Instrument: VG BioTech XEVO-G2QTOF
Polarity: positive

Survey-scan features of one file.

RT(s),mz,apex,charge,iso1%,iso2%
173,447.113,6.1e2,-,-,-
173,692.202,1.0e2,-,-,-
174,499.135,1.1e2,-,-,-
174,139.039,8.2e1,-,-,-
177,303.049,1.2e3,1,22,-
178,466.114,8.6e1,-,-,-
185,163.039,4.0e3,1,13,-
185,145.028,1.9e3,1,11,-
185,89.039,9.4e2,1,13,-
185,77.039,1.2e2,-,-,-
185,135.044,1.3e3,-,-,-
186,107.050,1.1e2,-,-,-
186,117.033,1.2e3,1,14,-
189,107.048,1.2e2,-,-,-
190,146.030,4.9e1,-,-,-
203,107.047,4.3e1,-,-,-
203,135.051,6.8e1,-,-,-
203,107.053,3.7e1,-,-,-
204,163.038,1.4e3,1,8,-
204,145.027,6.4e2,-,-,-
204,117.033,3.0e2,-,-,-
204,135.042,2.3e2,-,-,-
204,136.045,8.3e1,-,-,-
204,89.038,2.9e2,-,-,-
205,79.054,4.1e1,-,-,-
208,96.080,1.1e2,-,-,-
208,241.167,1.8e2,-,-,-
212,87.101,9.3e1,-,-,-
212,235.181,1.6e3,1,18,-
212,86.096,1.2e3,-,-,-
215,86.097,2.9e2,-,-,-
220,932.209,1.8e2,-,-,-
221,932.245,3.4e2,-,-,-
221,934.231,5.9e1,-,-,-
221,933.249,1.5e2,-,-,-
221,932.257,1.2e2,-,-,-
223,689.235,6.2e1,-,-,-
223,818.277,9.9e1,-,-,-
224,917.240,2.8e2,-,-,-
224,916.248,7.5e2,-,-,-
224,788.203,5.5e1,-,-,-
224,916.261,5.5e2,1,41,47
224,818.270,1.8e2,-,-,-
224,917.222,1.1e2,-,-,-
225,690.248,4.4e1,-,-,-
225,917.247,3.2e2,-,-,-
225,787.219,1.3e2,-,-,-
225,918.235,2.3e2,-,-,-
225,919.220,9.1e1,-,-,-
225,818.251,3.7e1,-,-,-
226,819.278,7.3e1,-,-,-
228,224.165,1.0e3,-,-,-
228,124.110,3.3e2,-,-,-
228,93.068,1.4e2,-,-,-
229,224.174,5.8e2,-,-,-
230,124.105,1.2e2,-,-,-
230,124.117,8.5e1,-,-,-
234,612.173,9.8e1,-,-,-
235,303.050,1.9e3,1,16,-
235,611.155,3.4e2,-,-,-
235,465.097,1.4e2,-,-,-
244,137.022,1.1e2,-,-,-
244,155.047,4.6e1,-,-,-
247,451.125,1.4e2,-,-,-
247,153.012,1.3e2,-,-,-
247,135.042,7.5e1,-,-,-
248,287.054,1.2e4,1,17,3
248,449.108,2.9e3,-,-,-
248,153.017,1.8e2,-,-,-
249,451.104,1.3e2,-,-,-
250,153.022,7.2e1,-,-,-
251,449.119,2.9e2,-,-,-
251,288.054,3.3e2,-,-,-
251,450.124,1.4e2,-,-,-
251,449.103,2.4e2,-,-,-
258,493.184,1.1e2,-,-,-
258,609.162,2.7e2,-,-,-
266,648.215,3.9e2,-,-,-
276,301.073,4.4e2,-,-,-
279,632.216,5.2e2,-,-,-
281,633.233,1.4e2,-,-,-
283,493.200,6.4e1,-,-,-
283,689.258,7.0e1,-,-,-
284,820.273,9.0e1,-,-,-
284,689.230,8.9e1,-,-,-
284,179.046,1.1e2,-,-,-
284,818.278,8.2e2,1,46,-
285,689.246,8.8e1,-,-,-
285,672.225,6.6e1,-,-,-
285,671.227,7.8e1,-,-,-
286,689.252,8.5e1,-,-,-
288,527.184,1.8e2,-,-,-
288,463.163,2.4e1,-,-,-
288,509.183,1.5e2,-,-,-
290,145.059,3.5e2,-,-,-
291,837.274,7.7e1,-,-,-
299,835.265,1.7e2,-,-,-
305,607.149,2.6e2,-,-,-
305,510.189,7.6e1,-,-,-
310,819.288,5.6e2,-,-,-
